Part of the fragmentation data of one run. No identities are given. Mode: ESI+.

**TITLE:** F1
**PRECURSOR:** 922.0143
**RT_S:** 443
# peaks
(922.0185,100)
(599.7224,4)
(528.9659,5)
(436.1377,5)
(386.8547,5)
(378.9015,5)
(362.8888,4)
(320.8751,7)
(302.1422,5)
(301.1447,27)
(270.9721,4)
(200.9548,5)
(184.0733,11)
(181.0479,5)
(175.0141,4)
(147.9995,4)
(146.9816,4)
(134.9892,6)

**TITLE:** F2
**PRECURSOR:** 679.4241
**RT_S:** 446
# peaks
(677.3718,21)
(413.9636,15)
(401.2242,16)
(381.4235,18)
(342.2537,15)
(301.1839,16)
(219.1780,17)
(200.9540,34)
(185.0758,22)
(184.0702,100)
(158.9626,30)
(147.9855,17)
(135.0033,21)

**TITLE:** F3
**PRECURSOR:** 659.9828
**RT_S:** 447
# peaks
(527.3022,9)
(471.2382,23)
(433.1902,7)
(417.1747,7)
(416.1901,13)
(415.1780,34)
(324.1906,28)
(323.1842,100)
(268.1226,31)
(267.1232,84)
(219.1774,27)
(197.0770,11)
(184.0714,15)
(163.1111,24)
(161.0832,9)
(159.0810,8)
(149.0599,21)
(107.0467,8)

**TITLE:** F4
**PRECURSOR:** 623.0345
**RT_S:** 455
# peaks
(623.0325,84)
(558.0166,37)
(541.0121,12)
(540.0051,100)
(478.9871,9)
(477.9902,47)
(475.9938,22)
(457.9837,9)
(455.9877,32)
(415.9734,21)
(413.9767,15)
(395.9717,7)
(393.9703,25)
(353.9576,8)
(351.9552,11)
(333.9466,10)
(331.9534,12)
(204.9704,7)

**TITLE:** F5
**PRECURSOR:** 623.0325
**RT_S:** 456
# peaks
(623.0328,94)
(558.0154,35)
(541.0071,15)
(540.0093,100)
(477.9918,51)
(475.9906,28)
(457.9837,9)
(455.9881,22)
(415.9783,18)
(413.9740,16)
(393.9742,26)
(373.9606,9)
(351.9607,12)
(331.9526,15)
(329.9592,9)
(289.9443,9)
(287.9468,8)
(269.9349,8)

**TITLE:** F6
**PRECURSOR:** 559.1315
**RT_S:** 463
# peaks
(559.1319,100)
(359.2580,3)
(341.3073,4)
(304.0218,3)
(287.0005,7)
(228.0448,4)
(227.0391,4)
(224.0643,5)
(223.0284,3)
(153.0121,4)

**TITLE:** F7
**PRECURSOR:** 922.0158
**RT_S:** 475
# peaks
(922.0167,100)
(777.4195,5)
(672.4675,5)
(625.5100,5)
(563.9655,5)
(536.8845,5)
(534.8920,5)
(451.0317,5)
(446.8991,4)
(378.9047,5)
(336.9243,6)
(301.1444,10)
(301.1083,7)
(226.9396,5)
(184.0729,8)
(174.9503,5)
(146.9819,8)

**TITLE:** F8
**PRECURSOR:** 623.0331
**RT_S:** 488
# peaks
(623.0300,100)
(558.0155,34)
(541.0107,25)
(540.0042,94)
(478.9980,8)
(477.9851,51)
(475.9948,38)
(457.9820,10)
(455.9908,25)
(415.9621,19)
(413.9708,21)
(393.9750,28)
(353.9431,7)
(351.9582,10)
(331.9550,15)
(289.9460,8)
(269.9391,7)
(226.9550,10)

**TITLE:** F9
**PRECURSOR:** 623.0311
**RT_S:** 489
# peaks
(623.0327,82)
(558.0121,26)
(541.0140,10)
(540.0058,100)
(478.9799,9)
(477.9857,37)
(475.9884,26)
(457.9843,12)
(455.9854,25)
(415.9711,25)
(413.9695,10)
(393.9690,19)
(351.9634,12)
(331.9480,12)
(290.9269,13)
(289.9481,8)
(269.9323,7)
(226.9470,6)

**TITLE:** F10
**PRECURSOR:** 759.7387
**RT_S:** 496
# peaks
(393.3694,4)
(393.2890,3)
(392.3645,25)
(391.3629,100)
(226.9526,2)
(216.9241,3)
(185.0762,2)
(184.0726,36)

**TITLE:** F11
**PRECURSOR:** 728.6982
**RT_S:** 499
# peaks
(542.4321,3)
(394.3007,3)
(393.3705,2)
(393.3033,11)
(392.3640,24)
(391.3641,100)
(391.2439,4)
(361.2732,2)
(360.3182,14)
(339.2808,3)
(226.9539,5)
(216.9247,3)
(200.9509,2)
(185.0799,6)
(184.0727,34)
(163.1499,2)
(146.9828,7)
(124.9979,2)

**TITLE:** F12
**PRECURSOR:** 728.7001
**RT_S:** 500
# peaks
(668.4916,6)
(666.4799,7)
(542.4397,7)
(393.1455,6)
(392.3574,11)
(391.3526,42)
(360.3256,10)
(342.8721,7)
(340.2990,7)
(339.2900,13)
(226.9448,8)
(216.9128,11)
(200.9517,12)
(190.9200,6)
(185.0738,10)
(184.8910,7)
(184.0733,100)
(146.9782,9)

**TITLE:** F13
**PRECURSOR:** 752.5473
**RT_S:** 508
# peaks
(750.5052,8)
(691.4269,8)
(613.5695,11)
(612.5505,9)
(439.2162,8)
(393.3014,11)
(392.2904,15)
(361.2677,20)
(226.9496,35)
(216.9242,34)
(203.1751,11)
(201.1609,8)
(185.0756,11)
(184.0730,100)
(164.0086,7)
(158.9623,8)
(146.9831,8)
(119.0885,10)

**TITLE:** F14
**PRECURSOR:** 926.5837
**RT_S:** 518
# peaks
(627.5175,7)
(625.5331,11)
(624.5027,38)
(624.3943,8)
(623.5021,100)
(623.4257,9)
(326.8849,8)
(313.2813,6)
(286.0666,7)
(226.9484,13)
(220.0378,19)
(216.9223,12)
(200.9485,10)
(188.0887,17)
(158.9603,8)
(152.0702,7)
(146.9784,8)
(95.0887,9)

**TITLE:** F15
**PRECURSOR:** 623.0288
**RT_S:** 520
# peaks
(623.0330,93)
(558.0218,41)
(557.9771,12)
(541.0136,18)
(540.0035,100)
(477.9825,45)
(476.0011,24)
(455.9877,20)
(415.9732,13)
(413.9738,17)
(393.9692,23)
(373.9611,12)
(351.9497,8)
(331.9474,18)
(329.9622,10)
(292.9234,9)
(226.9480,20)
(216.9267,16)

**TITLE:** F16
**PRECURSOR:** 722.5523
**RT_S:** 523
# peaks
(722.5546,100)
(384.9539,3)
(328.1951,4)
(258.9133,4)
(243.9279,3)
(226.9485,7)
(216.9255,4)
(216.8929,3)
(208.8903,2)
(206.8902,3)
(206.8686,3)
(200.9525,10)
(196.1211,2)
(190.9226,3)
(184.8892,2)
(184.0694,16)
(135.0016,3)
(131.0831,3)

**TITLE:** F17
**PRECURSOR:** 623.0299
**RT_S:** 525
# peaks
(623.0353,100)
(558.0146,47)
(541.0063,14)
(540.0036,93)
(477.9921,46)
(475.9857,30)
(455.9880,32)
(415.9688,14)
(413.9717,18)
(393.9613,19)
(353.9526,10)
(333.9589,9)
(331.9532,14)
(290.9302,11)
(289.9417,14)
(226.9507,17)
(216.9229,26)
(158.9647,12)

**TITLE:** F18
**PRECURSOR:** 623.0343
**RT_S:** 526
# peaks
(623.0312,90)
(558.0156,36)
(540.9971,16)
(540.0042,100)
(477.9868,46)
(475.9926,17)
(455.9841,16)
(415.9722,17)
(413.9674,18)
(393.9662,26)
(373.9609,8)
(351.9578,8)
(331.9616,10)
(292.9296,9)
(269.9337,7)
(226.9427,10)
(216.9246,9)
(158.9607,16)

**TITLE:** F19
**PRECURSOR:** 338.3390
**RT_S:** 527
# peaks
(338.3355,85)
(268.3064,53)
(213.1481,49)
(179.0681,47)
(167.0988,44)
(149.1394,73)
(142.1244,60)
(135.1189,69)
(133.9992,49)
(116.0836,45)
(114.0898,58)
(110.0894,54)
(105.0707,82)
(102.0917,100)
(97.1028,49)
(97.0672,66)
(95.0814,45)

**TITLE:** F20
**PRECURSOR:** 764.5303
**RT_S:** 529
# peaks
(705.4572,6)
(625.5300,6)
(624.4692,7)
(623.5029,22)
(623.4554,7)
(337.2795,12)
(330.2708,11)
(301.1368,8)
(226.9552,28)
(218.9175,9)
(216.9183,14)
(200.9494,7)
(185.0757,5)
(184.0714,100)
(184.0205,7)
(176.0629,6)
(158.9599,10)
(135.0021,6)

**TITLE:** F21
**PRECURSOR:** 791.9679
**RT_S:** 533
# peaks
(789.5739,4)
(789.4293,3)
(735.4742,3)
(649.5090,3)
(452.8399,5)
(397.4169,5)
(352.8940,5)
(342.8704,4)
(336.9267,4)
(256.8124,3)
(226.9528,12)
(218.9266,4)
(218.8819,3)
(216.9238,14)
(184.0739,100)
(164.0095,5)
(158.9402,8)
(146.9843,4)

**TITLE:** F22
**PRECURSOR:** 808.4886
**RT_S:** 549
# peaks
(808.4857,100)
(552.2280,9)
(530.2661,5)
(487.2187,17)
(487.1761,7)
(480.2516,5)
(415.2276,6)
(373.2039,13)
(301.2143,9)
(274.8773,5)
(226.9506,12)
(218.9164,5)
(216.9212,11)
(200.9486,5)
(185.9909,17)
(184.0712,46)
(167.9798,21)
(124.9324,5)

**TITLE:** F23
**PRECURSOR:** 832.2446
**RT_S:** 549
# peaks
(429.0805,14)
(415.0311,28)
(373.0760,22)
(360.0268,19)
(359.0242,38)
(357.0670,29)
(356.0658,32)
(355.0663,100)
(300.0666,22)
(299.0614,93)
(285.0074,18)
(240.0955,14)
(239.0941,94)
(226.9500,14)
(225.0450,16)
(216.9206,14)
(184.0706,34)
(167.0556,38)

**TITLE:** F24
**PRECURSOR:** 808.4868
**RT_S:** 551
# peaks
(808.4829,100)
(765.4376,6)
(553.2435,9)
(552.2473,16)
(530.2700,6)
(487.2186,12)
(487.1801,7)
(480.2465,11)
(373.2060,11)
(301.2170,7)
(226.9461,10)
(216.9239,22)
(200.9547,5)
(185.9894,8)
(185.0778,7)
(184.0723,47)
(167.9831,20)
(146.9802,8)

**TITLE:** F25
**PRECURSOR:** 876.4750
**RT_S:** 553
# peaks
(810.5101,15)
(810.4614,9)
(809.4917,42)
(808.4796,100)
(808.3524,18)
(751.5219,10)
(552.2440,12)
(488.2253,8)
(451.4691,12)
(356.0503,7)
(355.0681,9)
(342.8707,8)
(284.9120,7)
(226.9497,31)
(216.9144,26)
(200.9544,8)
(185.9813,12)
(167.9814,9)

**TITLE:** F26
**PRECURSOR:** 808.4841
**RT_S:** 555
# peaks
(808.4850,100)
(765.4423,6)
(553.2495,9)
(552.2540,18)
(526.2740,5)
(488.2301,5)
(487.2211,19)
(480.2407,12)
(437.2013,5)
(415.2239,8)
(374.2154,8)
(373.2073,18)
(301.2145,9)
(226.9482,10)
(216.9222,8)
(185.9875,14)
(184.0706,36)
(167.9779,33)

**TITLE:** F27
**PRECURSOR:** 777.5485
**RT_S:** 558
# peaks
(777.5488,100)
(594.4664,2)
(593.4459,5)
(571.4882,2)
(522.3005,6)
(521.3144,26)
(499.3024,3)
(498.3126,4)
(497.3148,12)
(337.2656,3)
(313.2820,2)
(226.9534,5)
(216.9225,2)
(200.9498,2)
(185.0447,2)
(184.0719,11)
(158.9625,1)
(146.9844,2)

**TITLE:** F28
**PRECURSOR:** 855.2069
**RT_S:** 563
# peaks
(855.2040,100)
(853.5591,2)
(808.4688,2)
(647.4996,3)
(371.0784,2)
(357.0747,2)
(311.0038,4)
(310.9407,3)
(243.9280,3)
(226.9497,12)
(219.0555,3)
(218.9228,5)
(216.9225,9)
(206.8919,3)
(200.9551,9)
(184.0763,5)
(158.9615,4)
(146.9745,3)

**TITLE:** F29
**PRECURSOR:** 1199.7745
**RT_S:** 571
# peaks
(1199.7798,100)
(1197.7784,7)
(1197.6974,5)
(809.4786,2)
(808.4799,2)
(788.3763,2)
(563.1921,2)
(204.0305,2)

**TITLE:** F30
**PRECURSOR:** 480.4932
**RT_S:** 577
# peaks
(480.4932,35)
(270.3064,3)
(269.3019,26)
(268.2977,100)
(216.9205,3)
(187.2271,13)
(186.2198,69)
(186.1693,3)
(111.1150,4)

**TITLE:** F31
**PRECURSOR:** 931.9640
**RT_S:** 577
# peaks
(808.4922,8)
(481.4959,4)
(480.4958,23)
(479.4902,100)
(476.4693,9)
(476.4367,4)
(475.4562,14)
(455.4877,7)
(455.4504,4)
(454.4803,33)
(453.4738,77)
(453.4102,11)
(453.3542,4)
(268.2932,5)
(226.9524,7)
(218.9153,4)
(216.9130,6)
(186.2149,11)

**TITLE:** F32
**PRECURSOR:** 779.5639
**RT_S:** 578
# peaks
(779.5680,100)
(777.5388,3)
(640.4956,3)
(639.4850,3)
(593.4666,4)
(524.3271,7)
(523.3210,22)
(498.3248,3)
(497.3104,15)
(497.2556,5)
(312.0432,3)
(232.9122,4)
(226.9558,8)
(218.9157,4)
(216.9177,9)
(216.8968,5)
(184.0755,12)
(176.0637,3)

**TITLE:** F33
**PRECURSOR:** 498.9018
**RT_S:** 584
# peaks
(497.3593,6)
(226.9502,37)
(176.0669,7)
(164.0523,6)
(162.0414,7)
(158.9657,100)
(158.9315,7)

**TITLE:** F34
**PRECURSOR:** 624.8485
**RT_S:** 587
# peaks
(623.0273,23)
(622.0262,100)
(621.8973,7)
(558.0129,7)
(540.0031,25)
(477.9855,10)
(475.9886,5)
(457.9933,5)
(455.9676,6)
(393.9790,12)
(352.8914,6)
(331.9600,6)
(289.9434,5)
(227.9570,6)
(226.9508,64)
(218.9190,13)
(216.9220,39)
(158.9627,33)

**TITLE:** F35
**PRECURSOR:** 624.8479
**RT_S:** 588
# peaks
(623.0286,22)
(622.9823,5)
(622.0234,100)
(621.9030,7)
(540.0034,19)
(539.9340,6)
(477.9827,6)
(475.9894,5)
(455.9808,4)
(415.9531,4)
(413.9613,6)
(393.9455,5)
(352.8747,4)
(226.9493,47)
(218.9162,6)
(216.9237,33)
(162.0477,4)
(158.9641,30)

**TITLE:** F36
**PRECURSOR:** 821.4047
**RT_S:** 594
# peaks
(688.4449,3)
(687.4401,14)
(687.3660,4)
(686.4404,59)
(686.3177,5)
(685.4357,100)
(685.3139,7)
(615.5040,5)
(559.5040,3)
(420.8807,3)
(362.9334,3)
(352.8900,5)
(352.8379,3)
(226.9455,18)
(218.9202,7)
(216.9248,13)
(158.9647,9)
(157.0820,11)

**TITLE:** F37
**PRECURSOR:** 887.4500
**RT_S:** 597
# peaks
(685.4261,6)
(641.5267,5)
(420.8642,6)
(410.8477,8)
(352.8882,11)
(344.8581,5)
(342.8767,6)
(294.9298,8)
(243.9359,6)
(227.9531,8)
(226.9512,100)
(225.1122,14)
(218.9126,10)
(216.9207,28)
(216.8887,6)
(204.0421,5)
(158.9639,40)
(158.9346,7)

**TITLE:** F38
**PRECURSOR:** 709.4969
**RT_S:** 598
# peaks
(706.5304,3)
(643.5244,13)
(643.4631,6)
(643.3956,3)
(642.5076,35)
(642.3421,3)
(641.5059,100)
(641.3742,5)
(641.3218,5)
(641.2853,4)
(551.3276,6)
(327.2353,5)
(312.0492,3)
(226.9503,19)
(218.9187,4)
(216.9191,12)
(175.0276,5)
(158.9636,5)

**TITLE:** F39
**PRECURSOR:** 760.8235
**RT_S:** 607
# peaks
(691.5324,10)
(422.8810,4)
(420.9025,8)
(354.8889,7)
(353.0514,4)
(352.8915,12)
(312.0331,4)
(294.9477,7)
(284.9113,6)
(227.9597,4)
(226.9516,100)
(218.9253,9)
(216.9221,45)
(216.8548,4)
(200.9448,5)
(162.0436,4)
(161.0187,4)
(158.9645,17)

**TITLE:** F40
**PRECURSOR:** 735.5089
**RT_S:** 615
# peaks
(733.5657,2)
(691.5234,3)
(669.5332,17)
(669.4847,4)
(668.5277,50)
(668.4756,18)
(667.5237,100)
(667.3573,6)
(329.2415,3)
(258.9676,2)
(226.9470,9)
(226.8993,3)
(200.9404,5)
(196.9709,2)
(176.0231,2)
(158.9669,7)
(140.0893,3)
(135.0023,3)

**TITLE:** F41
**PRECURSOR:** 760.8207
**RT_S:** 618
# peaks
(360.9325,5)
(352.9051,23)
(352.8570,7)
(294.9448,10)
(293.9319,5)
(288.0499,10)
(226.9490,100)
(218.9130,12)
(216.9194,46)
(200.9499,12)
(184.0755,6)
(176.0581,6)
(175.0455,7)
(162.0530,5)
(158.9695,21)
(158.9387,6)
(149.1126,5)

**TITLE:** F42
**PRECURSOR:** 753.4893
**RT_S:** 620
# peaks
(619.5314,8)
(619.4675,4)
(618.5101,44)
(618.3828,4)
(617.5068,100)
(617.4269,11)
(617.3867,6)
(550.8289,3)
(324.9019,3)
(302.1358,3)
(226.9493,17)
(218.9107,6)
(216.9248,17)
(200.9493,4)
(184.0761,3)
(158.9625,8)

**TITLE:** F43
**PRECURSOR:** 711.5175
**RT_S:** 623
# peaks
(645.5394,17)
(644.5370,39)
(644.4478,9)
(643.5264,100)
(643.3541,8)
(441.2492,5)
(438.1958,4)
(339.2165,4)
(327.2305,8)
(308.0258,4)
(302.0283,4)
(243.9263,7)
(226.9499,12)
(202.9618,5)
(170.9675,4)
(158.9596,10)

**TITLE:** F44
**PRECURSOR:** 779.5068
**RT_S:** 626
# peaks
(645.5325,6)
(645.4623,6)
(644.5260,61)
(643.5226,100)
(643.4268,20)
(643.3796,7)
(480.9673,6)
(373.9235,5)
(243.9487,7)
(226.9502,15)
(218.9276,5)
(216.9243,8)
(213.0083,8)
(184.0678,11)
(182.0853,5)
(177.0546,6)
(158.9604,10)
(107.9666,7)

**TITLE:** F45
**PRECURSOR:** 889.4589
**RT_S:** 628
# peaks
(819.5239,5)
(817.4359,5)
(362.9277,5)
(349.0057,7)
(344.2172,5)
(294.9460,12)
(294.9223,11)
(276.9457,6)
(227.9628,9)
(226.9516,100)
(218.9183,7)
(216.9220,19)
(211.0352,9)
(200.9518,6)
(158.9625,74)

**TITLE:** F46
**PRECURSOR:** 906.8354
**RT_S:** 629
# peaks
(836.6765,4)
(634.8748,3)
(566.8900,5)
(498.9018,7)
(430.9088,19)
(364.9370,3)
(362.9234,27)
(294.9389,8)
(248.9173,2)
(228.9307,3)
(227.9625,4)
(226.9509,100)
(218.9223,8)
(216.9238,14)
(173.9741,3)
(162.0619,3)
(158.9636,11)
(158.9192,3)

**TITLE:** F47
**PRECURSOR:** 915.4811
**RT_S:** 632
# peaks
(643.5342,4)
(316.9286,5)
(294.9358,20)
(284.9352,4)
(227.9539,9)
(226.9518,100)
(216.9209,5)
(200.9512,5)
(159.9435,4)
(158.9631,50)

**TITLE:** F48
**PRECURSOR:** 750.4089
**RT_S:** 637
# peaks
(750.4100,3)
(713.3713,3)
(712.3796,20)
(711.3819,58)
(710.3814,51)
(710.2315,3)
(709.3783,100)
(709.1772,2)
(709.1212,2)
(694.3480,3)
(693.3494,3)
(270.9753,4)
(226.9496,7)
(216.9199,8)
(184.0640,2)
(158.9615,5)
(135.0067,2)

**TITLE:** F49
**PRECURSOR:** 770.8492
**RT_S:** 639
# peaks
(498.8954,2)
(430.9138,8)
(362.9264,16)
(298.0325,2)
(294.9393,15)
(228.9532,3)
(227.9504,3)
(226.9515,100)
(216.9164,3)
(198.0905,4)
(158.9641,19)
(134.9998,3)

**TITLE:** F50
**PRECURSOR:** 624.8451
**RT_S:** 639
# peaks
(623.0314,26)
(622.0181,100)
(621.8978,7)
(558.0126,11)
(540.9946,6)
(540.0395,15)
(539.9924,23)
(477.9877,12)
(475.9932,10)
(393.9616,9)
(294.9330,10)
(284.9117,7)
(226.9498,55)
(218.9098,10)
(217.0804,9)
(216.9255,51)
(200.9556,6)
(158.9615,30)

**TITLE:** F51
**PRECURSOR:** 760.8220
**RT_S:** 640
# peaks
(697.5948,7)
(696.5600,11)
(695.5278,15)
(623.4896,8)
(554.9649,8)
(430.9173,8)
(420.8957,17)
(362.9251,17)
(354.8958,13)
(352.8908,27)
(294.9354,11)
(244.9641,8)
(227.9580,10)
(226.9530,100)
(218.9202,42)
(216.9656,7)
(216.9246,70)
(158.9583,17)

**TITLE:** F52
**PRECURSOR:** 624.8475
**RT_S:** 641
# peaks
(623.0345,24)
(622.0237,100)
(621.8075,10)
(558.0182,9)
(557.9564,8)
(540.9413,9)
(539.9850,21)
(477.9979,12)
(477.9743,10)
(475.9895,13)
(352.8934,6)
(309.9518,6)
(294.9332,6)
(226.9518,80)
(218.9258,15)
(216.9211,60)
(158.9610,40)
(158.9254,7)

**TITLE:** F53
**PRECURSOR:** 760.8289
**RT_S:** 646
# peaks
(362.9185,8)
(354.8828,6)
(352.8995,15)
(294.9345,6)
(284.9273,6)
(284.9047,8)
(280.9988,9)
(227.9504,7)
(226.9521,100)
(218.9224,22)
(217.0785,4)
(216.9237,39)
(213.0072,5)
(200.9550,17)
(160.9637,4)
(158.9661,21)
(155.9690,5)
(134.9984,9)

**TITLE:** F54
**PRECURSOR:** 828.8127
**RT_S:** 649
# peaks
(591.5145,4)
(430.9172,4)
(422.8580,5)
(420.8761,9)
(362.9266,6)
(354.9843,7)
(354.8904,6)
(352.8918,19)
(296.0066,4)
(294.9395,6)
(294.8918,4)
(286.8983,7)
(270.9743,5)
(226.9497,100)
(218.9030,12)
(216.9201,30)
(200.9506,12)
(158.9652,12)

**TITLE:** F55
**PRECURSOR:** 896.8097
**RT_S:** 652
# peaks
(559.0571,7)
(430.9273,7)
(430.8965,13)
(420.8786,15)
(362.9281,32)
(354.8868,7)
(352.9070,11)
(352.8629,7)
(336.8956,8)
(335.1403,6)
(294.9428,12)
(286.9140,6)
(226.9528,100)
(218.9088,17)
(216.9224,17)
(216.9045,10)
(200.9483,12)
(158.9645,12)

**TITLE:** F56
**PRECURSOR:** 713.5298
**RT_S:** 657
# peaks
(711.4438,5)
(648.5655,5)
(647.5342,8)
(646.5491,49)
(646.4944,26)
(645.5416,100)
(645.4682,22)
(645.3494,8)
(452.9608,5)
(372.9588,6)
(362.9174,8)
(329.2514,9)
(308.9010,6)
(244.9725,6)
(226.9528,18)
(216.9028,7)
(176.0686,6)
(134.9972,6)

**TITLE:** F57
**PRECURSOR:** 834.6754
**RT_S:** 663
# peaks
(834.6828,54)
(498.8964,5)
(430.9127,15)
(362.9279,31)
(310.9171,3)
(298.9480,3)
(298.0248,3)
(294.9279,10)
(270.9702,6)
(228.9524,4)
(227.9346,4)
(226.9512,100)
(226.8918,8)
(218.9221,7)
(216.9202,7)
(176.0567,3)
(158.9649,22)
(135.0007,3)

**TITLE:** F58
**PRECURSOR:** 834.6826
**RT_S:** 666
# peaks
(834.6818,47)
(619.5264,4)
(430.9131,17)
(362.9229,30)
(362.8270,3)
(356.9850,4)
(294.9215,12)
(293.9469,4)
(270.9756,8)
(226.9505,100)
(226.8967,6)
(218.9079,3)
(216.9234,5)
(200.9520,5)
(184.0813,3)
(176.0718,3)
(158.9630,19)
(135.0048,3)

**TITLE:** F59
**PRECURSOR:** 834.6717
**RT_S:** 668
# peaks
(834.6812,45)
(832.5751,3)
(720.3906,3)
(619.5032,4)
(498.8932,9)
(430.9068,13)
(362.9276,27)
(314.9477,3)
(296.0134,3)
(294.9372,15)
(292.9644,4)
(270.9851,3)
(226.9513,100)
(226.8777,3)
(216.8922,4)
(158.9602,11)
(135.0038,6)

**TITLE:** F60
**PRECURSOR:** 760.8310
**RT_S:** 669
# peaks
(442.8491,7)
(415.0349,6)
(362.9061,7)
(359.0149,9)
(352.8990,15)
(336.8780,6)
(299.0676,10)
(295.9412,6)
(286.0525,6)
(270.9636,6)
(226.9476,100)
(225.0362,6)
(218.9238,15)
(216.9182,34)
(216.8886,6)
(158.9650,17)
(158.9491,9)
(135.0013,8)

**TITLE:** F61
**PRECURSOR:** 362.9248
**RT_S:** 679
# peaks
(361.2216,10)
(361.1447,12)
(360.3635,12)
(226.9506,18)
(225.1040,5)
(191.0569,6)
(162.0537,10)
(159.9693,7)
(158.9616,100)
(157.0905,6)

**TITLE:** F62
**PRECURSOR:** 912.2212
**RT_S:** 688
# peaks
(912.2164,100)
(437.1835,16)
(430.9209,11)
(430.8914,10)
(362.9196,12)
(361.0309,11)
(359.0253,10)
(356.0670,13)
(300.0707,10)
(241.0929,13)
(240.0962,16)
(239.0934,21)
(227.9621,15)
(226.9501,56)
(168.0567,9)
(167.0580,11)
(159.9758,8)
(158.9582,22)

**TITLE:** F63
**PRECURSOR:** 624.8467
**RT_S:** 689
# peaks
(623.0173,21)
(622.9431,4)
(622.0282,100)
(621.8703,5)
(540.0065,14)
(478.9954,6)
(477.9890,8)
(475.9797,5)
(415.9827,5)
(393.9733,6)
(373.9494,5)
(311.2995,6)
(226.9496,19)
(218.9095,7)
(216.9180,17)
(215.0335,4)
(213.0200,6)
(158.9734,9)

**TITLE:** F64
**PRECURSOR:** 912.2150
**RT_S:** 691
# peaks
(912.2200,100)
(430.0770,8)
(429.0737,7)
(362.9161,9)
(360.0247,14)
(359.0253,7)
(357.0678,7)
(355.0644,10)
(341.0019,6)
(300.0694,10)
(299.0588,7)
(294.9477,6)
(284.9900,6)
(239.0883,12)
(227.0431,7)
(226.9503,23)
(221.0825,6)
(158.9607,11)

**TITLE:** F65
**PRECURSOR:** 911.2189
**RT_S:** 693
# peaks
(911.2184,100)
(430.9136,9)
(430.0915,9)
(429.0928,9)
(362.9250,12)
(361.0281,9)
(360.0275,10)
(359.0292,19)
(357.0689,19)
(356.0742,10)
(355.0657,17)
(301.0575,9)
(300.0620,12)
(299.0541,18)
(241.0908,14)
(239.0924,24)
(226.9503,42)
(167.0522,10)

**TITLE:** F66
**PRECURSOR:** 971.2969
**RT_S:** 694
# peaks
(903.7348,5)
(901.7462,5)
(634.8765,8)
(566.8818,9)
(564.8914,4)
(500.9911,4)
(498.8956,15)
(431.9230,5)
(430.9116,34)
(430.8425,11)
(362.9252,54)
(312.0211,4)
(294.9398,7)
(279.1898,4)
(226.9506,100)
(176.0633,4)
(158.9700,6)
(135.0020,4)

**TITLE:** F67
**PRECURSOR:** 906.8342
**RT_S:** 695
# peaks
(430.9135,31)
(430.0857,12)
(429.0857,21)
(415.0345,8)
(362.9265,46)
(359.0298,33)
(357.0718,14)
(356.0728,15)
(355.0692,52)
(299.0605,42)
(294.9380,17)
(285.0092,10)
(240.0936,9)
(239.0940,52)
(226.9519,100)
(225.0457,23)
(167.0523,16)
(158.9644,14)

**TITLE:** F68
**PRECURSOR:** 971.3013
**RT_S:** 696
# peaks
(702.8543,7)
(634.8852,8)
(566.8869,9)
(498.9034,11)
(430.9182,59)
(420.8909,4)
(362.9248,58)
(300.0056,4)
(297.0479,4)
(294.9370,16)
(292.9567,4)
(270.9734,13)
(243.9470,5)
(226.9513,100)
(226.8959,10)
(200.9481,6)
(158.9634,18)

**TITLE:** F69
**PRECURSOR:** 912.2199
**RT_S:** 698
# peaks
(912.2073,100)
(373.0708,14)
(361.0267,14)
(360.0286,12)
(357.0849,13)
(357.0515,15)
(356.0746,13)
(355.0754,16)
(355.0502,11)
(301.0453,11)
(299.0591,22)
(298.0215,12)
(241.0975,15)
(239.0932,22)
(226.9508,66)
(167.0519,18)
(164.8524,12)
(158.9692,32)

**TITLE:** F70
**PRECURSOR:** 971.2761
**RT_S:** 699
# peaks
(709.1384,4)
(566.8954,11)
(510.9664,4)
(498.9024,11)
(430.9066,44)
(369.0740,4)
(362.9267,38)
(329.2469,4)
(301.0550,4)
(294.9378,23)
(270.9789,6)
(227.9511,6)
(226.9510,100)
(226.9015,6)
(200.9484,4)
(176.0634,4)
(159.9666,4)
(158.9636,18)

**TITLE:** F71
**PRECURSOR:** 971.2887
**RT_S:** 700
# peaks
(905.7640,3)
(703.0571,3)
(634.8816,3)
(566.8931,7)
(498.9025,10)
(498.8183,4)
(430.9119,33)
(430.8371,3)
(362.9255,26)
(338.9613,3)
(295.9566,4)
(294.9349,7)
(294.9058,3)
(270.9784,3)
(226.9518,100)
(226.9022,3)
(200.9496,5)
(158.9559,7)

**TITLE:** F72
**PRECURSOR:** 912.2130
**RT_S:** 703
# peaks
(912.2167,61)
(430.9080,18)
(429.0906,7)
(373.0776,10)
(370.0093,7)
(362.9229,40)
(362.0143,7)
(361.0233,9)
(300.0653,7)
(298.0280,11)
(297.9595,7)
(294.9429,8)
(270.9722,9)
(239.0739,9)
(227.9578,8)
(226.9513,100)
(158.9630,33)
(134.9867,8)

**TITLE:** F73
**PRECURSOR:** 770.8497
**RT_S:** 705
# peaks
(430.9109,3)
(362.9219,14)
(294.9403,11)
(226.9509,100)
(158.9642,20)

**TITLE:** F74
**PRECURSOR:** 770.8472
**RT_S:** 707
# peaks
(430.9107,6)
(430.8652,3)
(362.9193,11)
(294.9350,5)
(227.9522,2)
(226.9493,100)
(158.9626,18)

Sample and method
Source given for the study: animalia
Acquired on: maXis
Preparation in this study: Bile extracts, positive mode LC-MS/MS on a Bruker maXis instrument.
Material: bile
Method: positive mode LC-MS/MS, maXis
Study: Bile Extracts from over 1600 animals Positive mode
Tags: Bile Acids, Animals, Bile Salts
MassIVE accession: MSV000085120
